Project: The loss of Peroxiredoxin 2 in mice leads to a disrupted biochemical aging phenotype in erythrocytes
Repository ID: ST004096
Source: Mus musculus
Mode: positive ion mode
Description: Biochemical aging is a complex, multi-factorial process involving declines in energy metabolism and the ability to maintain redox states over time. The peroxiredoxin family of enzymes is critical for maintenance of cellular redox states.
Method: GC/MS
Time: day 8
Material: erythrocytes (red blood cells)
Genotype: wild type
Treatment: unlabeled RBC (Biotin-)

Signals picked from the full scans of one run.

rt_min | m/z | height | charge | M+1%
9.74 | 314.1 | 1.1e5 | - | -
9.74 | 356.1 | 1.0e5 | - | -
9.74 | 212.0 | 1.0e5 | - | -
9.74 | 285.2 | 9.9e4 | - | -
9.74 | 445.1 | 8.5e4 | - | -
9.74 | 195.0 | 7.9e4 | - | -
9.74 | 221.2 | 6.5e4 | - | -
9.74 | 193.1 | 6.4e4 | 1 | 15
9.74 | 298.3 | 1.7e5 | - | -
9.74 | 210.9 | 1.4e5 | - | -
9.74 | 209.1 | 9.2e4 | - | -
9.78 | 116.8 | 7.9e4 | - | -
9.79 | 216.2 | 6.9e4 | - | -
9.79 | 205.0 | 6.2e4 | - | -
9.80 | 281.2 | 1.1e5 | - | -
9.81 | 221.1 | 8.9e4 | - | -
9.82 | 193.0 | 7.1e4 | - | -
9.82 | 331.1 | 2.3e5 | 1 | 37
9.83 | 254.1 | 1.8e5 | - | -
9.83 | 269.1 | 1.2e5 | 1 | 28
9.83 | 69.1 | 8.2e4 | - | -
9.83 | 330.0 | 8.0e4 | - | -
9.83 | 252.6 | 2.0e5 | - | -
9.83 | 191.1 | 8.7e4 | - | -
9.83 | 346.2 | 8.7e4 | - | -
9.83 | 142.3 | 6.6e4 | - | -
9.83 | 115.1 | 6.4e4 | - | -
9.84 | 206.5 | 1.3e5 | - | -
9.84 | 131.1 | 1.2e5 | - | -
9.84 | 149.1 | 1.2e5 | - | -
9.84 | 229.1 | 1.1e5 | - | -
9.84 | 347.3 | 9.9e4 | - | -
9.84 | 114.0 | 9.2e4 | - | -
9.84 | 129.0 | 8.8e4 | - | -
9.84 | 139.3 | 7.5e4 | - | -
9.84 | 59.1 | 6.2e4 | - | -
9.84 | 245.2 | 3.1e5 | 1 | 27
9.84 | 72.1 | 2.4e5 | - | -
9.84 | 133.1 | 2.2e5 | - | -
9.84 | 128.1 | 2.1e5 | - | -
9.84 | 154.2 | 1.9e5 | - | -
9.84 | 146.4 | 1.5e5 | - | -
9.84 | 126.1 | 1.4e5 | - | -
9.84 | 145.2 | 1.3e5 | - | -
9.84 | 148.2 | 1.3e5 | - | -
9.84 | 203.1 | 1.1e5 | - | -
9.84 | 132.1 | 1.1e5 | - | -
9.84 | 129.2 | 9.4e4 | - | -
9.84 | 218.2 | 8.9e4 | - | -
9.84 | 230.2 | 8.2e4 | - | -
9.84 | 165.8 | 8.2e4 | - | -
9.84 | 301.2 | 7.9e4 | - | -
9.84 | 130.3 | 7.4e4 | - | -
9.84 | 244.2 | 6.7e4 | - | -
9.84 | 117.0 | 6.7e4 | - | -
9.84 | 300.2 | 6.6e4 | - | -
9.84 | 100.1 | 6.2e4 | - | -
9.84 | 146.0 | 9.4e4 | - | -
9.84 | 56.1 | 7.8e4 | - | -
9.85 | 315.1 | 1.8e5 | 1 | 21
9.85 | 299.2 | 1.8e5 | - | -
9.85 | 217.2 | 9.8e4 | - | -
9.85 | 96.0 | 8.1e4 | - | -
9.88 | 206.4 | 1.2e5 | - | -
9.89 | 59.0 | 6.5e4 | - | -
9.91 | 206.5 | 1.4e5 | - | -
9.92 | 146.6 | 9.6e4 | - | -
9.94 | 208.1 | 1.5e5 | - | -
9.97 | 119.1 | 7.8e4 | - | -
9.97 | 312.2 | 1.2e5 | 1 | 30
10.00 | 206.7 | 1.4e5 | - | -
10.02 | 459.2 | 9.4e4 | - | -
10.02 | 387.2 | 2.8e5 | 1 | 38
10.02 | 238.2 | 1.6e5 | - | -
10.02 | 209.1 | 1.5e5 | - | -
10.02 | 341.0 | 1.2e5 | 1 | 26
10.02 | 116.1 | 1.2e5 | - | -
10.02 | 212.0 | 9.5e4 | - | -
10.02 | 189.2 | 9.0e4 | - | -
10.02 | 314.1 | 6.7e4 | - | -
10.03 | 99.1 | 3.1e5 | - | -
10.03 | 71.1 | 2.8e5 | - | -
10.03 | 58.1 | 2.6e5 | - | -
10.03 | 117.0 | 2.4e5 | - | -
10.03 | 203.1 | 2.3e5 | - | -
10.03 | 77.0 | 2.2e5 | - | -
10.03 | 102.1 | 2.1e5 | - | -
10.03 | 191.1 | 2.0e5 | - | -
10.03 | 91.2 | 2.0e5 | - | -
10.03 | 328.1 | 2.0e5 | - | -
10.03 | 86.1 | 1.9e5 | - | -
10.03 | 210.2 | 1.9e5 | - | -
10.03 | 126.0 | 1.7e5 | - | -
10.03 | 214.0 | 1.6e5 | - | -
10.03 | 202.3 | 1.6e5 | - | -
10.03 | 176.2 | 1.6e5 | - | -
10.03 | 297.8 | 1.5e5 | - | -
10.03 | 57.1 | 1.5e5 | - | -
10.03 | 222.2 | 1.4e5 | - | -
10.03 | 134.1 | 1.4e5 | - | -
